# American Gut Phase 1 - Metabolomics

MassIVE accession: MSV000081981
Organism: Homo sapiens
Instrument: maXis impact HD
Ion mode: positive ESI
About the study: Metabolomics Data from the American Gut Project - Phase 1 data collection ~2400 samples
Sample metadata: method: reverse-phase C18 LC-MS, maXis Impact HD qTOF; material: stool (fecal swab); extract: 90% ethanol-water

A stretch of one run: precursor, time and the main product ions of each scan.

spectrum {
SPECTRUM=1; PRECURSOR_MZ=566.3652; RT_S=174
87.0440 0.03
89.0589 0.28
133.0857 0.32
134.0888 0.03
177.1119 0.15
221.1386 0.04
265.1635 0.03
293.1422 0.03
309.1910 0.02
547.3325 0.66
548.3362 0.16
549.3378 0.04
564.3586 1.00
566.3647 0.05
}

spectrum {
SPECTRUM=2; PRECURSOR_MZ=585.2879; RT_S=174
583.2945 0.61
585.2894 1.00
}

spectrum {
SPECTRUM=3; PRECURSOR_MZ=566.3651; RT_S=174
87.0434 0.03
89.0591 0.33
133.0855 0.32
134.0890 0.03
177.1119 0.14
221.1381 0.04
265.1632 0.02
293.1445 0.04
309.1896 0.02
547.3315 0.67
548.3350 0.16
549.3369 0.04
564.3583 1.00
566.3652 0.06
}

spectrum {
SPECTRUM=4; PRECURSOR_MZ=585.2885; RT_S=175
525.2942 0.02
583.2936 1.00
585.2887 0.82
}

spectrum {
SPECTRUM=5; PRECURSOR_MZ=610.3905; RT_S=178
87.0432 0.02
89.0590 0.25
133.0858 0.30
177.1122 0.11
221.1357 0.03
265.1657 0.02
591.3589 0.45
592.3611 0.13
593.3618 0.02
608.3857 1.00
610.3919 0.07
}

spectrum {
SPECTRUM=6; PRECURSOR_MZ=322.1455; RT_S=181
103.0380 0.10
131.0958 0.06
132.1005 0.06
149.0605 0.06
159.0677 0.08
160.0430 0.09
168.0591 0.10
196.0861 0.07
202.1044 0.06
204.0699 0.11
225.0932 0.10
227.1069 0.08
249.1137 0.07
322.1483 1.00
}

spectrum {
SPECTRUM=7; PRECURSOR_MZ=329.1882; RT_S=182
89.0592 1.00
90.0618 0.03
133.0851 0.39
134.0879 0.08
144.0769 0.61
166.0896 0.44
167.0904 0.03
175.0964 0.03
177.1118 0.37
188.1043 0.23
210.1166 0.12
221.1396 0.11
222.1427 0.04
283.1780 0.07
}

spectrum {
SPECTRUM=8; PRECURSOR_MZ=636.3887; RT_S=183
87.0428 0.09
89.0590 0.79
131.0698 0.05
133.0856 1.00
134.0885 0.06
175.0956 0.06
177.1121 0.50
221.1378 0.16
265.1641 0.10
309.1903 0.09
353.2188 0.06
397.2423 0.05
591.3578 0.06
636.3886 0.43
}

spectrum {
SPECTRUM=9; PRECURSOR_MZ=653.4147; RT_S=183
87.0423 0.08
89.0591 0.72
131.0723 0.03
133.0857 0.90
134.0898 0.05
175.0956 0.05
177.1127 0.34
221.1386 0.13
265.1626 0.04
309.1952 0.04
635.3848 0.84
636.3876 0.31
637.3917 0.07
653.4141 1.00
}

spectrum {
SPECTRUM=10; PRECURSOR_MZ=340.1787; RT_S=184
89.0585 0.02
90.0616 0.01
133.0845 0.01
166.0882 0.01
177.1164 0.01
178.1152 0.01
184.1077 0.01
207.0540 0.01
251.0822 0.01
278.0992 0.01
337.6727 0.02
338.1732 0.05
338.6734 0.02
340.1786 1.00
}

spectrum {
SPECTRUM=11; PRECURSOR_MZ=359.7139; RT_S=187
89.0588 1.00
133.0849 0.57
144.0764 0.49
166.0899 0.74
177.1120 0.23
188.1039 0.61
207.0530 0.24
210.1158 0.45
218.1007 0.18
233.0713 0.26
251.0804 0.24
337.1681 0.26
351.2034 0.53
351.7003 0.20
}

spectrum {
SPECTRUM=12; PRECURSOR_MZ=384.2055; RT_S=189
89.0591 0.05
133.0854 0.07
144.0788 0.02
166.0903 0.03
177.1126 0.02
188.1036 0.02
210.1174 0.02
232.1331 0.01
254.1449 0.01
373.2188 0.01
373.7198 0.03
381.6945 0.05
382.1988 0.04
384.2060 1.00
}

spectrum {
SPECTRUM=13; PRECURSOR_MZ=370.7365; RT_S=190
89.0590 1.00
102.0680 0.10
133.0856 0.89
134.0901 0.10
144.0767 0.24
155.0995 0.20
166.0901 0.14
177.1129 0.45
188.1028 0.10
199.1250 0.11
221.1375 0.19
243.1489 0.07
362.2213 0.21
369.1819 0.11
}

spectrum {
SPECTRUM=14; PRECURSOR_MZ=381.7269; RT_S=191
89.0587 1.00
133.0853 0.64
144.0768 0.37
166.0911 0.45
177.1108 0.27
188.1028 0.74
210.1186 0.18
217.1057 0.15
221.1355 0.26
232.1319 0.20
254.1482 0.21
359.1862 0.20
373.2139 0.55
373.7147 0.18
}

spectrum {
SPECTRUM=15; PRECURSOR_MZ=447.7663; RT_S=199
89.0587 1.00
131.0691 0.17
133.0849 0.73
166.0906 0.47
177.1132 0.34
188.1018 0.39
210.1162 0.28
221.1396 0.17
232.1282 0.34
251.0791 0.15
254.1469 0.22
428.2651 0.15
439.2560 0.84
439.7558 0.36
}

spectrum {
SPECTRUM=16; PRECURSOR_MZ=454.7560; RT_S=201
89.0583 0.79
103.0388 0.61
131.0722 0.22
133.0851 0.83
177.1135 1.00
188.1019 0.32
195.0928 0.33
210.1172 0.28
221.1396 0.25
239.1205 0.20
261.1323 0.23
305.1581 0.21
437.2517 0.23
453.1740 0.55
}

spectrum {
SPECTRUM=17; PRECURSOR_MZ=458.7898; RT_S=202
89.0590 1.00
131.0723 0.07
133.0858 0.75
134.0913 0.08
144.0770 0.24
155.1004 0.14
166.0909 0.43
177.1118 0.38
188.1028 0.32
199.1263 0.11
210.1164 0.14
221.1384 0.39
327.2014 0.07
457.2325 0.41
}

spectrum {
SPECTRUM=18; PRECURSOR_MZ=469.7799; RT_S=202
89.0582 0.69
133.0860 1.00
144.0764 0.17
166.0901 0.40
177.1130 0.41
188.1033 0.29
210.1163 0.34
232.1351 0.32
254.1442 0.17
265.1660 0.24
276.1517 0.14
287.1476 0.15
461.2642 0.52
461.7750 0.30
}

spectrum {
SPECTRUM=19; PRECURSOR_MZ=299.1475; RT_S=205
151.1135 0.05
163.9771 0.04
167.9552 0.05
179.1079 0.04
212.2002 0.04
220.0972 0.05
223.1147 0.04
227.1015 0.04
249.1375 0.05
255.1676 0.04
277.8481 0.04
286.0525 0.05
297.1576 0.03
299.1483 1.00
}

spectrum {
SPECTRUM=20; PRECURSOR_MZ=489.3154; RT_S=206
87.0417 0.27
89.0606 0.71
103.0400 0.21
133.0858 1.00
144.0785 0.20
177.1128 0.31
188.1036 0.35
195.0922 0.18
210.1190 0.30
221.1360 0.19
254.1442 0.21
483.2780 0.24
486.2461 0.18
487.2571 0.28
}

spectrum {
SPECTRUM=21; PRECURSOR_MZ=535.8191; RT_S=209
89.0594 1.00
133.0849 0.90
144.0753 0.17
166.0892 0.27
177.1132 0.50
188.1007 0.52
210.1200 0.30
232.1295 0.18
254.1444 0.28
505.2917 0.16
524.8295 0.23
525.3334 0.18
527.3069 0.95
527.8068 0.37
}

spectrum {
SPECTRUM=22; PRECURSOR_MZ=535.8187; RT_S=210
89.0581 0.83
133.0861 1.00
144.0772 0.22
166.0873 0.25
177.1136 0.31
193.0473 0.19
221.1387 0.31
232.1289 0.28
254.1406 0.34
276.1582 0.24
524.8287 0.27
527.3129 0.31
527.8066 0.46
535.8143 0.48
}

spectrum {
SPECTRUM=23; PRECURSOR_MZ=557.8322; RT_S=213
89.0588 0.81
133.0857 1.00
146.0904 0.15
166.0933 0.17
173.0788 0.13
177.1121 0.43
210.1189 0.18
217.1064 0.12
221.1413 0.28
232.1313 0.15
254.1432 0.12
549.3156 0.27
549.8243 0.12
557.8339 0.40
}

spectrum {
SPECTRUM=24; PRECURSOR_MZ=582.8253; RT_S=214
89.0583 0.13
133.0858 0.17
144.0773 0.08
166.0918 0.07
177.1124 0.08
254.1412 0.06
571.3337 0.13
571.8345 0.07
572.3305 0.07
579.3149 0.06
579.8442 0.22
580.3516 0.14
580.8496 0.07
582.8262 1.00
}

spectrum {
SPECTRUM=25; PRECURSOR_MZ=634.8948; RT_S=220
87.0454 0.14
89.0582 0.59
102.0675 0.15
103.0397 0.12
133.0853 1.00
146.0946 0.15
166.0887 0.12
177.1129 0.29
232.1295 0.16
254.1438 0.12
287.1810 0.11
309.1903 0.15
633.3506 0.39
634.9006 0.18
}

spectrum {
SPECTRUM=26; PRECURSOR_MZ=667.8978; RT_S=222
87.0426 0.16
89.0595 0.42
111.0723 0.13
133.0855 0.48
177.1138 0.50
265.1662 0.17
276.1714 0.13
656.8904 0.17
659.3807 0.22
660.3831 0.16
665.4235 0.16
665.8950 0.16
665.9390 0.13
667.9002 1.00
}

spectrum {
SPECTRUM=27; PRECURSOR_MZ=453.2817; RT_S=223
87.0411 0.19
89.0579 0.69
90.0609 0.11
102.0656 0.25
124.0801 0.11
133.0510 0.12
133.0872 1.00
144.0783 0.31
146.0936 0.23
166.0900 0.21
177.1135 0.35
188.1061 0.14
210.1156 0.13
232.1382 0.21
}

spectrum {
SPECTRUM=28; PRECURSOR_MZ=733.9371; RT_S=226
87.0410 0.17
102.0648 0.14
133.0861 1.00
142.9517 0.17
175.0973 0.12
177.1134 0.48
221.1409 0.14
265.1662 0.20
399.2755 0.16
720.1609 0.13
725.4117 0.25
731.4526 0.36
731.9748 0.16
733.9392 0.38
}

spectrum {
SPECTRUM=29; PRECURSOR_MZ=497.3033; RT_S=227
89.0582 0.49
124.0809 0.09
133.0852 0.49
144.0746 0.20
146.0938 0.11
166.0912 0.07
177.1129 0.39
188.1020 0.07
215.1279 1.00
216.1316 0.10
221.1380 0.16
259.1562 0.12
303.1807 0.14
479.2886 0.15
}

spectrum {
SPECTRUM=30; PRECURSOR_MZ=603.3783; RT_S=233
89.0587 0.07
133.0850 0.07
189.1089 0.03
197.1175 0.06
215.1281 1.00
216.1307 0.12
259.1549 0.14
303.1815 0.12
391.2326 0.04
567.3379 0.17
568.3421 0.07
585.3500 0.19
586.3578 0.07
603.3812 0.23
}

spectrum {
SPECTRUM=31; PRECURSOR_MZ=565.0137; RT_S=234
80.0550 0.14
87.0477 0.18
89.0584 0.33
102.0673 0.19
103.0366 0.11
124.0819 0.25
133.0848 1.00
155.0978 0.15
168.1072 0.23
177.1125 0.48
199.1241 0.23
221.1381 0.28
243.1512 0.12
563.3046 0.27
}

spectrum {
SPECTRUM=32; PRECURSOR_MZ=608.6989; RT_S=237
80.0542 0.08
87.0429 0.15
89.0585 0.29
102.0672 0.20
124.0807 0.21
133.0854 1.00
177.1130 0.43
180.1023 0.11
199.1242 0.14
210.1183 0.09
221.1384 0.21
243.1515 0.21
303.1760 0.12
309.1878 0.08
}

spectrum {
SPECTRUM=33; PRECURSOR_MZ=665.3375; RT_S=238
89.0609 0.06
133.0847 0.07
182.1245 0.05
207.1848 0.03
387.1778 0.05
466.2327 0.04
554.2810 0.03
585.2368 0.03
586.4164 0.04
608.3360 0.03
629.3102 0.04
646.4421 0.04
662.3809 0.07
665.3369 1.00
}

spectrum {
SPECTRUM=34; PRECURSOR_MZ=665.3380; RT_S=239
87.0454 0.06
177.1106 0.07
185.1237 0.14
225.1855 0.10
560.9408 0.06
603.2295 0.08
607.3266 0.07
643.3669 0.08
650.2758 0.06
652.3658 0.10
663.0269 0.06
663.2948 0.06
663.3503 0.12
665.3381 1.00
}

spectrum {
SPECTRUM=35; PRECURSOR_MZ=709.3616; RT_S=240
125.0977 0.06
154.0796 0.05
198.1154 0.05
215.1272 0.05
265.1605 0.07
488.9310 0.06
498.0437 0.06
517.5832 0.06
581.8450 0.05
627.3192 0.06
652.3597 0.07
675.7078 0.07
707.4101 0.08
709.3666 1.00
}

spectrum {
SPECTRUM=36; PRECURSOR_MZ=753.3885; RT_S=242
89.0577 0.05
91.0549 0.05
93.0692 0.05
305.1603 0.04
400.0957 0.04
443.7283 0.05
502.6518 0.04
524.0884 0.05
549.7887 0.04
716.9883 0.05
750.4326 0.05
750.9134 0.07
751.4306 0.08
753.3906 1.00
}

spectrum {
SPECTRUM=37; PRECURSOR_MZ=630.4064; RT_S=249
89.0592 0.18
133.0849 0.15
155.1034 0.10
173.1132 0.08
175.0994 0.10
177.1223 0.10
199.1346 1.00
200.1354 0.25
243.1602 0.09
278.1421 0.08
287.1734 0.07
318.2085 0.07
595.3597 0.12
630.3991 0.53
}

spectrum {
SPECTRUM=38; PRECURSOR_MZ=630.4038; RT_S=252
122.0361 0.10
133.0863 0.56
177.1105 0.20
199.0757 0.10
199.1321 1.00
324.9937 0.10
352.9877 0.11
353.2208 0.14
492.2940 0.11
595.3740 0.28
596.3733 0.17
620.3596 0.10
627.4639 0.13
630.4131 0.92
}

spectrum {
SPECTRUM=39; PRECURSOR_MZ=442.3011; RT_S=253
87.0447 0.03
133.0822 0.03
143.1061 1.00
144.1096 0.11
145.1192 0.03
298.3454 0.04
320.2156 0.04
327.2137 0.03
393.1357 0.03
425.2158 0.04
425.2745 0.29
425.3191 0.03
426.2776 0.09
442.3031 0.20
}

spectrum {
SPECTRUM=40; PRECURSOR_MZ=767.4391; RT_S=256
185.1334 0.08
199.1331 0.34
200.1237 0.06
229.1570 0.07
347.3710 0.07
546.1157 0.07
588.9912 0.06
595.3328 0.06
669.8246 0.08
702.0672 0.08
764.4965 0.10
765.4155 0.08
765.4673 0.09
767.4362 1.00
}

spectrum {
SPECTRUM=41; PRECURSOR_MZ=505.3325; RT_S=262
99.0427 0.04
131.0681 0.04
134.0822 0.10
210.1158 0.04
214.1208 0.04
217.0830 0.04
266.1176 0.04
266.1571 0.04
303.0235 0.04
371.2408 0.03
451.0901 0.04
503.3025 0.04
503.3313 0.04
505.3351 1.00
}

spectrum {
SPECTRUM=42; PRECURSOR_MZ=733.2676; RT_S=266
125.0619 0.10
131.0747 0.10
133.0818 0.13
143.1073 0.15
144.1124 0.14
215.0303 0.08
231.1656 0.08
309.1346 0.08
430.1104 0.11
587.2475 0.09
608.4374 0.10
641.7084 0.09
678.3837 0.09
733.2693 1.00
}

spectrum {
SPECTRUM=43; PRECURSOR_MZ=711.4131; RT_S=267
93.0724 0.03
143.1067 0.06
144.1081 0.02
177.1024 0.02
207.1241 0.03
230.1827 0.02
385.0938 0.05
429.1228 0.05
595.3309 0.03
707.4581 0.03
708.4493 0.04
709.2455 0.02
709.4377 0.02
711.4185 1.00
}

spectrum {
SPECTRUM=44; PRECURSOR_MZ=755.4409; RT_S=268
143.1070 0.04
149.0249 0.03
193.0524 0.03
228.1254 0.02
237.0740 0.03
287.1679 0.03
359.2205 0.03
429.1215 0.03
535.0128 0.03
676.3697 0.03
752.4912 0.04
753.3992 0.02
753.4424 0.03
755.4454 1.00
}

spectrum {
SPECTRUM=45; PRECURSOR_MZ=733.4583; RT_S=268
133.0838 0.14
143.1058 1.00
173.0027 0.10
177.1155 0.13
208.0885 0.09
213.1575 0.11
221.1401 0.11
287.1824 0.10
294.1810 0.11
395.0839 0.09
441.2000 0.09
694.9141 0.09
731.3680 0.10
733.4666 0.35
}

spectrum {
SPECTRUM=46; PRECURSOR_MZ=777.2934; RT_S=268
157.0856 0.07
177.1111 0.18
188.1065 0.08
192.1469 0.07
194.0533 0.07
237.0784 0.11
269.0828 0.09
661.3879 0.08
676.2385 0.08
699.3153 0.12
702.2820 0.08
774.3525 0.07
775.3881 0.16
777.2928 1.00
}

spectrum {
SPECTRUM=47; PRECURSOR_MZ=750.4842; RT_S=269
89.0576 0.17
133.0826 0.12
143.1054 0.81
144.1100 0.15
292.9072 0.09
388.1032 0.11
630.7411 0.10
639.3688 0.11
651.3958 0.13
658.2837 0.09
733.4589 0.20
747.4050 0.10
748.4339 0.18
750.4891 1.00
}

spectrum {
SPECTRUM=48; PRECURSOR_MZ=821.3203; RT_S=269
133.0854 0.07
218.0988 0.07
220.0711 0.07
237.0813 0.10
360.8502 0.07
361.2055 0.07
400.2986 0.07
419.2251 0.08
759.8597 0.09
771.5741 0.08
801.3478 0.07
817.3500 0.07
818.3507 0.08
821.3230 1.00
}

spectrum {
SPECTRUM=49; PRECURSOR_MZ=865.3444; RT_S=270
89.0589 0.07
155.1087 0.06
241.0812 0.08
286.1359 0.06
342.0613 0.11
374.1602 0.05
401.1826 0.07
430.1253 0.13
473.1449 0.05
541.3212 0.07
786.2683 0.06
825.3146 0.05
861.3732 0.10
865.3447 1.00
}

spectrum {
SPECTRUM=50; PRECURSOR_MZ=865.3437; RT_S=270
149.0306 0.05
169.1241 0.05
225.0121 0.05
325.7149 0.06
386.0950 0.05
404.2121 0.06
405.2438 0.07
429.1084 0.05
543.2353 0.05
590.6282 0.05
785.3528 0.06
818.9163 0.05
861.4067 0.11
865.3438 1.00
}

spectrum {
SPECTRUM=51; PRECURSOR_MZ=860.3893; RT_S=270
193.0442 0.33
237.0730 0.44
251.0778 0.32
385.0923 1.00
429.1156 0.96
473.1475 0.33
484.2086 0.33
587.1276 0.32
759.4896 0.26
760.5040 0.22
834.0242 0.29
843.3745 0.35
857.4406 0.26
860.3856 0.85
}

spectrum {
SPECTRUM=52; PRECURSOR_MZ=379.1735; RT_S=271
135.1135 0.06
169.1202 0.08
171.1203 0.06
199.1089 0.06
227.1998 0.12
288.1805 0.06
303.1890 0.06
319.1557 0.11
320.1653 0.07
321.9818 0.06
361.2852 0.17
362.2884 0.08
377.2709 0.07
379.1775 1.00
}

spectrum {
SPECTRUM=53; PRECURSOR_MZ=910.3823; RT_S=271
171.1391 0.13
193.0508 0.14
247.1512 0.11
376.9130 0.12
414.1927 0.11
425.2334 0.12
566.7944 0.14
655.3514 0.13
685.6260 0.13
692.2055 0.13
777.4150 0.11
864.4377 0.12
908.7582 0.15
910.3749 1.00
}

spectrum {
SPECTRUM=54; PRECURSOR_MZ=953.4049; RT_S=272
147.1138 0.06
195.0077 0.06
474.1665 0.08
493.3237 0.07
638.1104 0.08
664.7855 0.10
818.7928 0.09
831.2732 0.06
870.4080 0.07
904.0548 0.06
917.2023 0.07
949.4431 0.16
950.4473 0.20
953.4052 1.00
}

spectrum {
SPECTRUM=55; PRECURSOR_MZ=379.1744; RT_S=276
121.0994 0.35
144.0995 0.12
159.1164 0.18
177.1247 0.31
237.1507 0.65
241.1342 0.10
259.1313 0.11
301.1661 0.21
302.1693 0.14
319.1497 0.43
320.1486 0.17
361.2834 0.32
362.2771 0.10
379.1748 1.00
}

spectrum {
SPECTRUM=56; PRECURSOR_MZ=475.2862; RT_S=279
77.0022 0.05
81.0708 0.06
89.0588 0.10
158.1027 0.05
170.9017 0.07
173.0532 0.06
317.1540 0.06
370.8889 0.05
424.1586 0.07
427.7610 0.06
431.1060 0.05
472.7479 0.05
473.3272 0.06
475.2878 1.00
}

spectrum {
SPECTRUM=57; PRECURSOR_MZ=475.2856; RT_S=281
141.0661 0.06
201.0937 0.07
201.1281 0.06
221.1555 0.06
237.0764 0.08
278.9001 0.07
282.1222 0.05
295.1382 0.05
391.1131 0.06
428.4265 0.06
429.2854 0.12
430.2763 0.07
473.2756 0.12
475.2884 1.00
}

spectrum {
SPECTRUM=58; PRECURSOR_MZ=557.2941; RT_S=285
117.0933 0.05
177.1200 0.05
199.1222 0.04
232.0531 0.05
233.1735 0.07
253.0470 0.05
263.0247 0.04
287.8387 0.05
457.3481 0.04
491.0116 0.07
536.6270 0.06
555.2729 0.09
555.3156 0.06
557.2943 1.00
}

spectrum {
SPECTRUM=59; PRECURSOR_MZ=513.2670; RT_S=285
131.0749 0.08
171.1398 0.08
197.0827 0.09
207.1327 0.08
225.1830 0.12
242.2843 0.10
277.1458 0.10
305.9116 0.09
401.2372 0.07
453.2955 0.08
466.4744 0.08
507.2388 0.08
511.2448 0.08
513.2672 1.00
}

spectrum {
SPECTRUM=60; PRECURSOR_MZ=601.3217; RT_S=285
133.0862 0.09
143.0476 0.05
168.1117 0.05
175.0816 0.06
245.1595 0.07
262.1952 0.06
281.7515 0.06
329.1069 0.08
331.0046 0.05
499.2363 0.07
581.6726 0.05
598.3801 0.05
599.2663 0.21
601.3257 1.00
}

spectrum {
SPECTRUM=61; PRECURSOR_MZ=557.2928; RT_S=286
89.0578 0.06
134.1060 0.06
177.1259 0.06
262.8403 0.07
288.2059 0.05
307.6800 0.08
363.1749 0.07
368.9976 0.06
369.7192 0.06
501.3080 0.07
542.3948 0.06
554.7623 0.06
555.2718 0.09
557.2952 1.00
}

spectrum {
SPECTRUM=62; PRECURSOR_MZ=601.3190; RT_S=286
133.0874 0.11
169.1217 0.07
177.1115 0.07
180.0839 0.07
199.1731 0.13
225.1754 0.07
307.1438 0.07
357.9984 0.07
393.2867 0.07
437.2451 0.10
533.0197 0.08
545.3245 0.07
599.2856 0.18
601.3236 1.00
}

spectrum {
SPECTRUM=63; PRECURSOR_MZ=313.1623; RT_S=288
105.0661 0.05
111.0770 0.05
133.0902 0.05
151.1157 0.09
153.0482 0.05
165.0557 0.06
186.9221 0.05
251.2085 0.06
261.2217 0.05
279.6967 0.06
287.8384 0.06
298.0988 0.11
311.1784 0.06
313.1617 1.00
}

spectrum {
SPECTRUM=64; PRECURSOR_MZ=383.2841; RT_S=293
171.1380 1.00
172.1408 0.11
365.2545 0.13
366.2569 0.03
}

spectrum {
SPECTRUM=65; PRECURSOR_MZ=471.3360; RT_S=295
89.0589 0.03
133.0858 0.03
171.1380 1.00
172.1410 0.11
453.3062 0.18
454.3107 0.05
471.3377 0.03
}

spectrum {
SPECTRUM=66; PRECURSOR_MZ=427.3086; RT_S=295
133.0878 0.02
171.1382 1.00
172.1421 0.10
409.2803 0.17
410.2874 0.02
}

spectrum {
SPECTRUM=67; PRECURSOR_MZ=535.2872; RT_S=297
79.0507 0.02
95.0893 0.03
159.1151 0.03
171.1375 0.10
269.1561 0.02
290.1490 0.02
428.7421 0.02
472.8229 0.02
516.2729 0.02
532.3060 0.02
532.3369 0.02
533.2957 0.52
533.6939 0.02
535.2880 1.00
}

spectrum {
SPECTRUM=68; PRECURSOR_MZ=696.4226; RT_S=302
171.1358 0.01
172.1399 0.02
551.3035 0.04
696.4229 1.00
}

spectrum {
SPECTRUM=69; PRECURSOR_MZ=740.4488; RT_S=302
171.1387 0.03
595.3338 0.03
736.4986 0.02
740.4489 1.00
}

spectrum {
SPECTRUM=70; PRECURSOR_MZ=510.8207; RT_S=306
171.1374 1.00
207.1308 0.07
232.1277 0.07
248.8811 0.06
263.1759 0.07
282.1357 0.06
295.1840 0.07
303.2203 0.11
389.1908 0.06
472.2675 0.07
502.3108 0.15
503.3129 0.07
508.2932 0.07
509.2431 0.34
}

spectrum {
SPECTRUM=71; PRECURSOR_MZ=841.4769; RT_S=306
133.0840 0.12
199.1340 0.13
215.1232 0.07
222.1349 0.07
343.1275 0.08
625.3536 0.09
746.5214 0.10
747.4698 0.11
781.3329 0.09
837.4247 0.09
837.4770 0.12
838.5309 0.15
839.4545 0.11
841.4778 1.00
}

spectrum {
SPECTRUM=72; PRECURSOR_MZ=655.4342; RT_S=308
98.9847 0.12
147.1150 0.16
229.1590 0.07
325.2518 0.47
326.2613 0.11
335.2338 0.06
353.2509 0.24
354.2507 0.06
371.2593 1.00
372.2636 0.21
389.2701 0.61
390.2764 0.24
653.2836 0.14
655.4297 0.18
}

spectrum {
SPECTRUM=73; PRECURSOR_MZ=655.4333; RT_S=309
98.9846 0.10
147.1176 0.09
171.1369 0.07
267.1745 0.07
325.2505 0.36
326.2598 0.17
329.1956 0.07
343.1342 0.06
353.2494 0.18
371.2581 1.00
372.2686 0.25
389.2701 0.50
390.2729 0.13
653.2802 0.15
}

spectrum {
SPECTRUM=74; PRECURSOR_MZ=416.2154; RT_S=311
91.0566 0.03
107.0844 0.03
119.0849 1.00
120.0886 0.15
135.0800 0.18
147.0622 0.03
391.1438 0.05
409.1586 0.02
}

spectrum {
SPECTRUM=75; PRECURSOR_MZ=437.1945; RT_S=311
250.8927 0.04
253.0675 0.05
277.0082 0.05
357.0712 0.05
369.1368 0.06
389.1096 0.07
391.1443 0.09
401.6677 0.05
407.1569 0.05
412.9283 0.05
414.3936 0.06
424.1840 0.05
430.1360 0.10
437.1884 1.00
}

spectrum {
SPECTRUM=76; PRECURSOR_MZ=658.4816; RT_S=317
115.0759 0.16
117.0896 0.97
175.1314 1.00
176.1384 0.11
233.1747 0.49
251.1828 0.11
291.2246 0.22
293.2214 0.11
343.1299 0.14
349.2620 0.22
357.1394 0.13
635.3027 0.12
656.2800 0.12
656.3459 0.17
}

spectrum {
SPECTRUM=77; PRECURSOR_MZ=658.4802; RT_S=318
99.0788 0.11
101.0928 0.12
115.0773 0.12
117.0902 1.00
119.0829 0.08
175.1335 0.57
185.1561 0.16
233.1775 0.50
291.2196 0.27
349.2616 0.12
407.3106 0.17
655.2811 0.18
655.3347 0.16
656.4684 0.10
}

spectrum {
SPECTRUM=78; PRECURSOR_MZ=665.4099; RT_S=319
133.0832 0.12
221.1382 0.09
227.2057 0.09
233.1520 0.11
335.1680 0.16
336.1727 0.10
357.1460 0.45
471.2981 0.09
524.9912 0.08
548.2603 0.08
592.3616 0.07
662.4021 0.14
663.4420 0.08
665.4080 1.00
}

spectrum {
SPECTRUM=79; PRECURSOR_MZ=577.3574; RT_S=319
95.0855 0.07
131.0862 0.08
133.0836 0.11
151.1142 0.07
200.1566 0.09
230.1570 0.07
237.1620 0.07
340.2620 0.09
441.2452 0.10
454.1867 0.09
541.2751 0.11
575.3327 0.13
575.3765 0.08
577.3602 1.00
}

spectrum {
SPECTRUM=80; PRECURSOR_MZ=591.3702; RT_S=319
189.1233 0.09
209.1162 0.08
275.1944 0.08
333.2184 0.08
339.1904 0.08
352.2208 0.09
403.2204 0.08
455.2639 0.10
480.5253 0.08
545.3672 0.15
547.3933 0.08
585.3029 0.09
589.3561 0.84
591.3669 1.00
}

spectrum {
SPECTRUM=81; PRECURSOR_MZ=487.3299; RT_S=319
133.0986 0.16
135.1192 0.09
173.1288 0.22
175.1457 0.16
187.1511 0.11
190.1339 0.09
237.1481 0.09
293.2077 0.13
413.2794 0.09
420.1770 0.18
431.1999 0.11
437.1898 0.09
444.1454 0.18
487.3253 1.00
}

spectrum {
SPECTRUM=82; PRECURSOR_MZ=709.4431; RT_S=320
133.0803 0.09
186.1546 0.11
221.1010 0.11
232.0906 0.11
357.1380 0.09
361.1700 0.10
375.1309 0.10
448.2765 0.10
465.2569 0.13
533.3675 0.09
705.4131 0.10
706.4401 0.10
707.4415 0.22
709.4411 1.00
}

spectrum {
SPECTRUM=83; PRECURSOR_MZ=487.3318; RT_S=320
95.0875 0.46
121.9613 0.43
175.1497 0.46
203.1431 0.40
233.1908 0.40
247.1761 0.51
293.2043 0.58
307.2047 0.47
411.0999 0.45
419.1835 0.49
421.1371 0.39
442.1911 0.41
444.1472 0.51
485.3112 1.00
}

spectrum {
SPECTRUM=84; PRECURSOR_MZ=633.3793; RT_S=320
123.0797 0.13
133.0838 0.20
159.1239 0.14
171.1379 0.18
177.1125 0.29
199.1408 0.14
239.1848 0.13
240.1846 0.14
497.2756 0.16
518.9817 0.13
557.2955 0.22
631.3754 0.25
631.5922 0.15
633.3810 1.00
}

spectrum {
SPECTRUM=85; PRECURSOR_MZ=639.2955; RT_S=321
89.0582 0.12
133.0898 0.13
253.2121 0.14
269.2056 0.15
313.1811 0.15
323.2626 0.24
345.2077 0.17
503.3011 0.12
519.2562 0.22
520.2501 0.11
579.2785 0.22
580.2787 0.14
582.2753 0.13
639.2925 1.00
}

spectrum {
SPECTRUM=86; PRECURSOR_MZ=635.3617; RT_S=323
87.0441 0.10
156.1153 0.07
171.1410 0.08
257.1878 0.11
269.2069 0.12
331.2005 0.05
377.2298 0.06
399.2228 0.06
459.2450 0.06
579.2785 0.15
632.2758 0.07
633.3387 0.06
633.3833 0.06
635.3619 1.00
}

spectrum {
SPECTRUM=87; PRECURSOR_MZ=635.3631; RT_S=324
117.0681 0.04
133.0869 0.07
157.1016 0.04
171.1390 0.06
187.1510 0.05
227.2051 0.04
313.1829 0.10
319.1937 0.04
327.1913 0.04
519.2537 0.06
553.4023 0.05
579.2734 0.04
632.3765 0.05
635.3621 1.00
}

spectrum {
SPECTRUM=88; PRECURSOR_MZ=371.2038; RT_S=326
95.0853 0.02
139.1156 0.02
155.1044 0.02
172.0108 0.01
185.1762 0.02
251.2106 0.01
260.1090 0.01
285.2010 0.01
316.2837 0.01
328.1977 0.02
344.8497 0.01
346.2099 0.02
347.2120 0.03
371.2038 1.00
}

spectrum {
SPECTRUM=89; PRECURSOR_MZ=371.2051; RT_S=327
149.1311 0.02
153.1132 0.02
189.1643 0.01
251.2030 0.02
268.2706 0.02
269.1886 0.02
327.1994 0.03
328.2077 0.04
342.1461 0.02
343.2892 0.02
346.2188 0.04
347.2131 0.03
359.1219 0.02
371.2039 1.00
}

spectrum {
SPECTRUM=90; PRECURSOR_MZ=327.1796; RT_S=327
91.0501 0.14
105.0676 0.08
109.1053 0.07
131.0838 0.09
149.0466 0.07
171.0110 0.15
186.0338 0.06
199.0423 0.08
206.0781 0.06
239.1120 0.07
285.1515 0.08
325.1261 0.06
325.1611 0.05
327.1796 1.00
}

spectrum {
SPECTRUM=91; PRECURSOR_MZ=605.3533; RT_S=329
88.0447 0.07
130.0799 0.06
169.1903 0.05
285.0890 0.05
294.2072 0.06
329.2534 0.05
364.1841 0.05
487.2454 0.05
510.3600 0.07
559.0023 0.06
603.3170 0.06
603.3644 0.09
603.4370 0.08
605.3521 1.00
}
